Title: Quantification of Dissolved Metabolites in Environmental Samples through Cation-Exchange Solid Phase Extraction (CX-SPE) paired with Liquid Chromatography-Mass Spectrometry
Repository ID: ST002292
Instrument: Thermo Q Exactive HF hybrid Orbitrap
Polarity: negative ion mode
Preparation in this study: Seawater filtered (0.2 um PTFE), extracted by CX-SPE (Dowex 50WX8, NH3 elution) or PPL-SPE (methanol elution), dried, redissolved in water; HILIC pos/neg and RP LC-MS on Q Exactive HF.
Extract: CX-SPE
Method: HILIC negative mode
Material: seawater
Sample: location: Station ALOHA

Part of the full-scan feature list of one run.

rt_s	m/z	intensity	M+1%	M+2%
1025	61.027	6.5e4	-	-
1026	220.936	5.3e4	-	-
1027	132.039	4.9e4	-	-
1027	170.028	4.6e4	-	-
1028	184.062	1.3e5	-	-
1028	135.056	1.1e5	-	-
1028	191.057	9.4e4	-	-
1028	183.067	9.2e4	-	-
1028	203.093	8.9e4	-	-
1028	218.105	4.6e4	-	-
1028	119.035	4.5e4	-	-
1030	61.115	1.7e5	-	-
1030	99.925	1.0e5	-	-
1030	118.926	4.9e4	-	-
1032	272.884	1.0e5	-	-
1032	212.018	7.4e4	-	-
1032	143.915	7.3e4	-	-
1033	198.954	1.1e5	-	-
1033	114.933	6.7e4	-	-
1034	129.030	8.6e4	-	-
1034	125.899	6.7e4	-	-
1034	190.062	5.0e4	-	-
1036	147.056	5.2e4	-	-
1036	223.073	4.4e4	-	-
1036	143.035	5.8e4	-	-
1037	182.047	5.9e4	-	-
1037	227.145	4.7e4	-	-
1040	184.984	7.5e4	-	-
1040	157.011	4.7e4	-	-
1043	61.027	5.0e4	-	-
1044	122.035	3.5e5	-	-
1044	219.004	4.4e4	-	-
1046	125.899	5.0e4	-	-
1047	111.008	5.3e4	-	-
1048	61.017	8.4e4	-	-
1048	117.020	5.9e4	-	-
1049	66.009	3.7e5	-	-
1049	76.987	1.2e5	-	-
1049	94.040	4.5e4	-	-
1051	209.009	1.4e5	-	-
1052	61.996	2.4e5	-	-
1058	61.027	5.6e4	-	-
1061	61.115	1.2e5	-	-
1063	426.860	4.4e4	-	-
1064	61.003	4.7e4	-	-
1066	117.020	6.8e4	-	-
1066	119.035	5.5e4	-	-
1066	168.041	4.8e4	-	-
1067	96.976	3.3e5	-	-
1067	149.046	2.0e5	-	-
1067	177.041	6.2e4	-	-
1067	94.040	5.7e4	-	-
1067	126.030	5.0e4	-	-
1068	61.998	6.8e4	-	-
1068	61.027	5.0e4	-	-
1070	227.138	4.7e4	-	-
1074	133.040	1.1e5	-	-
1076	171.102	5.0e4	-	-
1077	190.001	6.4e4	-	-
1081	61.996	3.0e5	-	-
1081	108.039	1.2e5	-	-
1081	79.029	7.2e4	-	-
1081	212.132	5.8e4	-	-
1081	227.132	5.2e4	-	-
1083	61.003	4.8e4	-	-
1085	169.051	5.4e4	-	-
1086	141.000	1.2e5	-	-
1086	185.083	9.9e4	-	-
1086	119.060	9.8e4	-	-
1086	205.073	9.8e4	-	-
1086	151.062	9.1e4	-	-
1086	159.030	8.3e4	-	-
1086	61.017	8.1e4	-	-
1086	117.020	7.4e4	-	-
1089	309.886	1.6e5	-	-
1090	116.933	5.6e4	-	-
1091	125.899	5.7e4	-	-
1092	114.935	7.1e4	-	-
1094	61.115	1.4e5	-	-
1099	212.019	5.3e4	-	-
1104	61.996	2.3e5	-	-
1105	114.935	8.6e4	-	-
1106	133.040	1.5e5	-	-
1107	123.055	3.4e5	-	-
1107	94.004	1.1e5	-	-
1107	76.003	8.6e4	-	-
1107	104.024	7.7e4	-	-
1107	117.019	7.0e4	-	-
1108	137.046	7.1e4	-	-
1109	196.976	1.8e5	-	-
1109	160.062	1.0e5	-	-
1110	114.935	6.9e4	-	-
1111	61.017	9.9e4	-	-
1117	61.115	1.3e5	-	-
1118	188.939	3.1e5	-	-
1118	182.047	4.8e4	-	-
1118	151.070	4.4e4	-	-
1119	114.935	8.6e4	-	-
1127	114.935	7.5e4	-	-
1128	61.115	1.2e5	-	-
